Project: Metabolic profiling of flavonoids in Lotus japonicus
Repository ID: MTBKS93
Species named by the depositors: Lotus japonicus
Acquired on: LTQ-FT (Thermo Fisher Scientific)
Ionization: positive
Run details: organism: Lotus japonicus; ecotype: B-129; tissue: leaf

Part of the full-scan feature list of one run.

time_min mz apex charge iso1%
7.56 252.218 8.1e4 - -
7.56 377.043 7.4e4 - -
7.56 381.134 2.1e4 - -
7.68 377.043 6.7e4 1 3
7.71 381.037 2.2e4 - -
7.71 294.261 2.1e4 - -
7.76 322.297 3.8e4 - -
7.79 266.234 8.5e4 - -
7.79 250.210 3.5e4 - -
7.83 271.189 8.7e4 - -
7.84 252.218 1.1e5 - -
7.84 294.261 2.6e4 - -
7.87 815.996 2.5e4 - -
7.91 295.268 7.1e4 - -
7.95 250.210 3.8e4 1 6
7.99 814.993 8.8e4 - -
7.99 812.995 3.8e4 - -
7.99 817.993 2.6e4 - -
7.99 674.134 2.0e4 1 37
8.00 271.189 8.8e4 - -
8.00 818.987 4.0e4 - -
8.02 250.210 3.4e4 1 6
8.05 816.989 7.9e4 - -
8.13 540.615 2.1e4 - -
8.16 295.268 6.6e4 - -
8.18 391.286 2.3e4 - -
8.21 250.210 3.5e4 - -
8.24 252.218 1.1e5 1 12
8.26 376.034 2.1e4 - -
8.26 378.031 2.0e4 - -
8.36 271.189 1.0e5 1 13
8.36 250.210 3.4e4 - -
8.52 322.296 2.9e4 - -
8.52 287.163 2.2e4 - -
8.63 250.210 3.7e4 1 8
8.67 295.268 5.8e4 - -
8.67 322.296 2.9e4 - -
8.68 287.163 2.9e4 - -
8.79 287.163 3.3e4 - -
8.81 266.234 9.7e4 - -
8.94 287.163 3.2e4 - -
9.02 295.268 5.3e4 - -
9.09 295.268 5.2e4 - -
9.15 252.218 9.2e4 - -
9.15 322.296 2.5e4 - -
9.22 295.268 5.5e4 - -
9.41 295.268 5.2e4 - -
9.53 287.163 4.6e4 - -
9.62 287.163 4.3e4 - -
9.67 266.234 1.3e5 1 15
9.67 295.268 5.3e4 - -
9.69 250.210 3.6e4 - -
9.69 272.192 2.1e4 - -
9.87 287.163 4.3e4 - -
9.90 250.210 3.5e4 1 8
9.98 295.268 5.0e4 1 9
10.04 266.234 1.2e5 1 14
10.11 250.210 3.7e4 1 6
10.13 291.106 2.7e4 - -
10.13 286.151 2.6e4 - -
10.13 338.103 2.0e4 - -
10.15 332.563 6.1e4 2 24
10.15 322.296 2.2e4 - -
10.16 398.259 2.8e4 1 19
10.16 321.117 2.7e4 - -
10.16 316.161 2.2e4 - -
10.18 272.192 2.3e4 - -
10.19 308.092 2.9e4 - -
10.21 287.163 4.2e4 - -
10.24 295.268 5.0e4 - -
10.34 272.192 2.2e4 - -
10.37 1123.686 4.5e4 1 75
10.39 250.210 3.6e4 - -
10.45 470.359 2.6e4 1 16
10.50 469.356 8.8e4 - -
10.50 272.192 2.2e4 - -
10.52 391.286 2.5e4 - -
10.62 295.268 5.1e4 - -
10.70 250.210 3.9e4 - -
10.71 252.218 7.4e4 - -
10.75 615.039 5.9e4 1 22
10.76 438.982 8.7e4 1 14
10.76 308.023 6.7e4 - -
10.76 429.027 2.3e4 - -
10.78 450.973 2.6e4 - -
10.79 446.977 6.8e4 1 13
10.79 641.002 2.6e4 - -
10.79 540.615 2.3e4 - -
10.81 596.065 1.1e5 2 44
10.81 621.056 4.9e4 1 20
10.81 322.297 2.6e4 - -
10.83 409.021 6.0e4 - -
10.83 692.079 2.6e4 - -
10.84 402.090 6.6e4 1 11
10.84 601.050 2.1e4 - -
10.86 265.093 3.9e4 - -
10.87 631.011 6.5e4 - -
10.87 385.063 3.9e4 1 14
10.87 823.039 2.4e4 1 28
10.87 540.950 2.3e4 - -
10.87 489.049 2.1e4 1 14
10.89 423.019 5.6e4 - -
10.89 639.005 3.9e4 - -
10.89 448.974 3.7e4 - -
10.92 266.234 8.9e4 - -
10.92 523.090 2.1e4 2 44
10.94 437.975 7.7e4 - -
10.95 807.067 5.1e4 - -
10.95 322.297 2.9e4 1 22
11.00 323.146 4.3e4 - -
11.02 295.268 4.9e4 - -
11.04 252.218 6.8e4 - -
11.06 271.189 1.1e5 - -
11.06 322.297 2.6e4 - -
11.08 250.210 4.1e4 - -
11.08 287.163 2.5e4 - -
11.11 266.234 1.1e5 - -
11.11 252.218 7.0e4 - -
11.11 295.268 5.0e4 1 8
11.27 287.163 3.0e4 - -
11.31 266.234 1.2e5 1 14
11.31 469.356 3.9e4 1 35
11.34 261.095 2.0e4 - -
11.43 271.189 1.1e5 - -
11.50 409.021 5.6e4 - -
11.50 615.039 5.4e4 1 24
11.52 807.067 4.8e4 1 26
11.52 631.011 4.5e4 - -
11.52 402.090 3.7e4 - -
11.52 450.973 2.2e4 - -
11.53 404.037 9.4e4 2 27
11.53 308.023 5.8e4 - -
11.53 596.065 4.4e4 2 41
11.53 423.019 4.3e4 - -
11.53 322.297 2.3e4 - -
11.55 500.051 1.0e5 2 35
11.55 438.982 7.8e4 1 11
11.55 446.977 6.5e4 - -
11.55 381.134 4.4e4 1 16
11.55 621.056 3.6e4 1 21
11.55 639.005 2.9e4 - -
11.56 448.974 3.9e4 1 10
11.56 408.048 3.1e4 1 28
11.58 295.268 5.0e4 - -
11.58 250.210 3.8e4 - -
11.58 429.027 2.2e4 - -
11.60 437.975 7.3e4 - -
11.63 250.210 3.7e4 1 10
11.64 252.218 7.1e4 - -
11.69 250.210 3.8e4 1 10
11.74 322.108 2.5e4 - -
11.76 252.218 7.1e4 - -
11.87 287.163 3.5e4 - -
11.89 252.218 6.9e4 - -
11.93 322.108 2.6e4 - -
11.97 272.193 2.1e4 - -
12.06 291.106 3.6e4 - -
12.08 287.163 3.3e4 - -
12.10 469.356 8.1e4 1 31
12.13 291.106 5.7e4 1 10
12.13 250.210 3.7e4 - -
12.14 286.151 2.7e4 1 10
12.18 295.268 4.5e4 - -
12.21 324.104 3.1e4 - -
12.26 332.135 7.0e4 1 18
12.30 250.210 4.0e4 - -
12.32 324.112 2.7e4 - -
12.34 324.104 1.0e5 - -
12.34 287.163 3.3e4 - -
12.35 344.090 2.6e4 - -
12.35 267.237 2.1e4 - -
12.38 324.112 3.4e4 - -
12.40 252.218 6.8e4 - -
12.41 295.268 5.1e4 - -
12.43 964.312 3.5e4 - -
12.44 317.097 6.7e4 - -
12.46 322.099 2.0e4 - -
12.48 512.150 3.5e4 - -
12.49 250.210 3.4e4 - -
12.51 295.115 5.6e4 - -
12.51 295.268 4.6e4 - -
12.51 322.113 2.5e4 - -
12.57 295.115 8.0e4 - -
12.57 480.116 5.7e4 1 17
12.62 252.218 6.0e4 1 18
12.70 295.268 4.6e4 - -
12.74 323.106 6.8e4 - -
12.74 287.163 3.2e4 - -
12.77 252.218 5.8e4 - -
12.77 507.109 2.9e4 - -
12.79 321.605 3.5e4 - -
12.79 817.227 3.2e4 - -
12.79 511.173 2.9e4 - -
12.79 644.197 2.0e4 - -
12.80 295.115 1.2e5 - -
12.80 570.308 1.1e5 1 25
12.80 469.151 8.0e4 - -
12.80 681.157 2.3e4 - -
12.80 971.471 2.1e4 - -
12.82 321.606 4.6e4 - -
12.83 528.261 4.6e4 - -
12.85 705.123 2.7e4 - -
12.85 321.602 2.0e4 - -
12.87 654.163 2.6e4 - -
12.87 531.076 2.4e4 - -
12.87 970.968 2.0e4 - -
12.88 525.091 4.1e4 - -
12.88 507.109 2.3e4 - -
12.88 491.144 2.0e4 - -
12.89 333.071 9.3e4 - -
12.89 333.062 4.9e4 - -
12.89 349.034 4.8e4 - -
12.89 523.094 4.0e4 - -
12.89 357.029 3.3e4 - -
12.89 756.337 3.3e4 1 49
12.89 496.088 2.1e4 - -
12.91 279.156 1.0e5 - -
12.91 252.218 5.0e4 - -
12.91 250.210 2.8e4 - -
12.92 339.079 2.0e4 - -
12.94 287.163 2.6e4 - -
12.99 267.237 2.1e4 - -
13.01 252.218 5.8e4 - -
13.05 250.210 3.7e4 - -
13.07 338.255 2.7e4 - -
13.08 252.218 5.6e4 - -
13.11 496.115 5.1e4 1 17
13.13 612.212 3.4e4 1 31
13.14 610.215 3.8e4 - -
13.14 392.029 3.4e4 - -
13.16 338.255 9.0e4 1 16
13.16 321.041 2.3e4 - -
13.18 518.108 2.7e4 - -
13.18 514.136 2.4e4 - -
13.21 385.131 3.3e4 - -
13.21 398.204 2.3e4 - -
13.22 289.091 3.1e4 - -
13.30 295.268 4.0e4 - -
13.30 250.210 4.0e4 - -
13.32 349.112 4.0e4 - -
13.32 344.157 3.0e4 1 14
13.38 362.149 3.0e4 - -
13.38 314.146 2.8e4 - -
13.38 319.101 2.7e4 - -
13.38 345.123 2.2e4 - -
13.40 367.105 3.2e4 1 20
13.42 316.056 2.0e4 2 47
13.43 319.101 4.2e4 - -
13.43 295.268 3.9e4 - -
13.45 314.146 3.7e4 - -
13.45 341.047 2.4e4 - -
13.46 392.029 4.2e4 1 12
13.46 532.190 2.9e4 - -
13.46 489.085 2.5e4 - -
13.48 483.068 9.2e4 1 17
13.48 351.002 4.2e4 1 14
13.48 321.041 3.3e4 - -
13.48 335.030 2.4e4 - -
13.48 818.987 2.1e4 1 45
13.49 814.993 4.1e4 1 33
13.49 316.056 3.8e4 - -
13.49 349.995 3.7e4 1 16
13.49 378.135 2.1e4 - -
13.51 400.023 2.9e4 1 17
13.53 391.286 2.5e4 - -
13.56 295.268 4.0e4 - -
13.57 539.161 2.5e4 - -
13.62 252.218 6.2e4 - -
13.64 295.268 4.5e4 - -
13.65 537.145 3.1e4 - -
13.80 338.255 3.2e4 - -
13.82 378.135 2.8e4 1 17
13.82 316.140 2.1e4 - -
13.86 338.255 4.8e4 1 19
13.91 287.163 2.6e4 - -
13.93 270.156 2.1e4 - -
13.96 252.218 5.9e4 - -
13.96 314.092 5.2e4 2 28
13.96 275.111 3.9e4 - -
13.99 250.210 3.7e4 - -
13.99 627.178 2.2e4 - -
14.02 287.163 2.6e4 - -
14.04 275.111 6.0e4 - -
14.04 270.156 4.2e4 - -
14.04 253.129 2.9e4 - -
14.06 268.140 2.1e4 - -
14.07 273.096 4.1e4 1 12
14.07 272.192 2.7e4 - -
14.09 253.129 6.9e4 1 10
14.09 432.188 4.4e4 1 20
14.10 525.218 4.9e4 1 21
14.12 816.989 3.4e4 - -
14.13 505.251 9.9e4 1 19
14.13 527.233 9.9e4 1 22
14.13 270.156 9.4e4 1 10
14.13 252.218 6.5e4 - -
14.13 291.085 2.1e4 - -
14.17 250.210 4.1e4 - -
14.18 295.268 4.7e4 1 9
14.23 276.109 2.1e4 - -
14.28 272.192 2.9e4 - -
14.30 649.222 4.2e4 1 26
14.41 252.218 6.7e4 - -
14.44 267.237 2.4e4 - -
14.45 269.102 6.3e4 1 12
14.45 505.363 3.1e4 1 30
14.45 916.320 2.3e4 - -
14.47 474.258 3.9e4 - -
14.47 518.211 2.3e4 - -
14.49 287.163 2.9e4 - -
14.51 295.268 4.9e4 - -
14.58 649.222 4.4e4 1 26
14.58 276.109 2.3e4 - -
14.63 252.218 6.6e4 - -
14.64 321.100 2.4e4 - -
14.74 295.268 4.8e4 1 10
14.74 250.210 3.7e4 - -
14.75 267.237 2.2e4 - -
14.75 273.095 2.1e4 - -
14.79 295.268 5.0e4 - -
14.79 321.602 4.1e4 - -
14.79 272.192 3.0e4 - -
14.80 496.125 1.1e5 1 16
14.80 250.210 3.7e4 - -
14.82 252.218 6.4e4 - -
14.83 358.108 2.1e4 - -
14.87 252.218 6.0e4 - -
14.87 272.192 3.4e4 - -
14.93 273.096 2.0e4 - -
15.02 272.192 3.1e4 - -
15.04 321.095 5.4e4 - -
15.04 275.111 3.6e4 - -
15.07 322.098 9.6e4 2 20
15.13 270.156 8.8e4 1 11
15.13 250.210 3.8e4 - -
15.13 267.237 2.6e4 - -
15.13 525.218 2.2e4 1 19
15.15 505.251 1.1e5 1 21
15.15 573.223 1.1e5 2 43
15.15 527.233 7.0e4 1 21
15.15 253.129 6.7e4 - -
15.15 699.283 2.0e4 2 69
15.16 284.100 6.4e4 - -
15.16 322.600 2.5e4 - -
15.18 448.159 3.4e4 2 34
15.21 322.102 3.6e4 2 31
15.23 252.218 7.1e4 - -
15.23 320.597 4.3e4 - -
15.24 336.124 3.9e4 - -
15.24 396.145 2.0e4 - -
15.26 663.175 2.7e4 - -
15.27 446.153 6.8e4 - -
15.27 445.200 4.2e4 2 42
15.27 424.176 3.0e4 - -
15.27 340.074 2.8e4 - -
15.29 267.099 1.0e5 1 14
15.30 335.133 2.1e4 - -
15.32 387.049 2.8e4 - -
15.32 285.103 2.6e4 - -
15.32 282.156 2.6e4 - -
15.33 267.237 2.5e4 - -
15.33 287.111 2.1e4 - -
15.35 383.146 5.1e4 - -
15.43 295.268 4.9e4 - -
15.45 250.210 4.3e4 - -
15.52 252.218 7.1e4 - -
15.54 272.192 3.2e4 - -
15.54 287.111 2.4e4 - -
15.57 282.156 3.0e4 - -
15.60 252.218 7.0e4 - -
15.60 300.106 4.0e4 - -
15.60 295.151 3.1e4 - -
15.62 295.268 5.6e4 - -
15.64 577.224 2.7e4 - -
15.67 299.075 3.0e4 1 13
15.68 295.268 5.9e4 1 6
15.70 272.192 3.3e4 - -
15.77 250.210 3.2e4 - -
15.78 252.218 7.7e4 - -
15.86 250.210 4.0e4 1 13
15.88 287.163 2.2e4 1 15
15.91 295.151 4.2e4 - -
15.94 300.107 5.0e4 - -
15.94 781.265 2.8e4 1 36
15.97 336.312 2.2e4 - -
16.00 295.268 5.2e4 1 9
16.02 325.141 5.4e4 - -
16.02 250.210 3.8e4 - -
16.05 325.141 8.4e4 1 16
16.05 267.237 2.1e4 - -
16.10 252.218 7.4e4 - -
16.17 480.986 2.2e4 - -
16.17 478.988 2.0e4 1 19
16.18 540.615 2.1e4 - -
16.32 267.237 2.3e4 - -
16.42 270.096 3.6e4 - -
16.45 265.140 7.0e4 - -
16.49 336.124 7.6e4 1 13
16.50 611.291 2.2e4 - -
16.50 303.106 2.1e4 - -
